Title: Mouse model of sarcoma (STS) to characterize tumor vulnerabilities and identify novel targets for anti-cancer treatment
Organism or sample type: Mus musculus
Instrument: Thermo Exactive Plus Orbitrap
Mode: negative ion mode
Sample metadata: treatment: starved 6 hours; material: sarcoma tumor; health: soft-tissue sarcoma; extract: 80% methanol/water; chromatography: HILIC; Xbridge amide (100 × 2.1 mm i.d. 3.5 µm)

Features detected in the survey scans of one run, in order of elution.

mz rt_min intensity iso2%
763.564 3.95 2.3e4 -
120.017 3.95 1.4e4 -
84.623 3.95 1.2e4 -
90.510 3.95 1.2e4 -
293.052 3.95 9.3e3 -
136.028 3.97 1.5e5 -
109.041 3.97 8.6e4 -
826.564 3.97 1.8e4 -
205.160 3.97 1.7e4 -
687.542 3.97 1.7e4 -
112.040 3.97 1.4e4 -
837.604 3.97 1.4e4 -
120.020 3.97 1.2e4 -
267.099 3.97 1.1e4 -
154.947 3.97 1.1e4 -
136.991 3.97 8.5e3 -
131.035 3.99 1.2e5 -
113.055 3.99 9.5e4 -
217.034 3.99 1.9e4 -
115.021 3.99 1.8e4 -
135.037 4.01 6.4e4 -
135.039 4.01 2.5e4 -
195.087 4.01 2.4e4 -
172.958 4.01 2.1e4 -
112.047 4.01 1.6e4 -
135.014 4.01 1.5e4 -
247.045 4.01 1.1e4 -
112.047 4.03 2.0e4 -
133.031 4.03 1.2e4 -
379.101 4.05 1.7e4 -
123.056 4.05 1.6e4 -
306.058 4.05 1.5e4 -
688.545 4.05 8.8e3 -
199.076 4.05 7.8e3 -
119.017 4.08 2.5e5 -
111.009 4.08 1.2e5 -
303.084 4.08 9.3e4 -
110.025 4.08 9.0e4 -
200.056 4.08 7.9e4 -
333.094 4.08 6.6e4 -
96.970 4.08 5.0e4 -
211.039 4.08 4.1e4 -
218.067 4.08 2.9e4 -
135.066 4.08 2.5e4 -
842.557 4.08 2.3e4 -
177.040 4.08 2.1e4 -
787.601 4.08 2.0e4 -
244.060 4.08 2.0e4 -
817.542 4.08 1.8e4 -
96.067 4.08 1.7e4 -
112.041 4.08 1.6e4 -
94.030 4.08 9.1e3 -
99.020 4.08 8.0e3 -
361.089 4.08 8.0e3 -
279.039 4.10 1.4e5 29
76.970 4.10 9.7e4 -
112.055 4.10 3.4e4 -
152.035 4.10 3.2e4 -
140.035 4.10 2.5e4 -
77.970 4.10 8.1e3 -
124.040 4.10 7.8e3 -
82.030 4.12 1.3e4 -
110.036 4.14 3.8e4 -
358.297 4.14 1.2e4 -
202.072 4.16 4.8e4 -
112.056 4.16 4.3e4 -
112.057 4.16 1.6e4 -
122.025 4.16 1.5e4 -
325.066 4.16 1.2e4 -
93.400 4.16 1.2e4 -
237.088 4.16 8.5e3 -
155.002 4.19 9.6e4 -
113.049 4.19 6.4e4 -
96.179 4.19 1.4e4 -
266.090 4.21 1.1e5 -
162.042 4.21 3.1e4 -
267.109 4.21 3.0e4 -
207.087 4.21 2.1e4 -
843.559 4.21 1.4e4 -
310.182 4.21 1.0e4 -
827.567 4.21 8.5e3 -
137.047 4.21 7.8e3 -
129.019 4.23 2.2e5 -
157.036 4.23 6.8e4 -
866.556 4.23 4.4e4 -
187.134 4.23 2.0e4 -
112.048 4.25 4.4e4 -
256.094 4.25 1.8e4 -
112.043 4.25 1.1e4 -
302.066 4.25 1.0e4 -
71.014 4.27 5.5e4 -
151.032 4.27 2.7e4 -
151.040 4.27 1.1e4 -
326.111 4.30 2.0e5 -
157.123 4.30 1.2e5 -
151.020 4.30 3.6e4 -
168.030 4.30 8.2e3 -
151.021 4.32 4.1e4 -
894.590 4.32 1.1e4 -
109.004 4.34 1.4e4 -
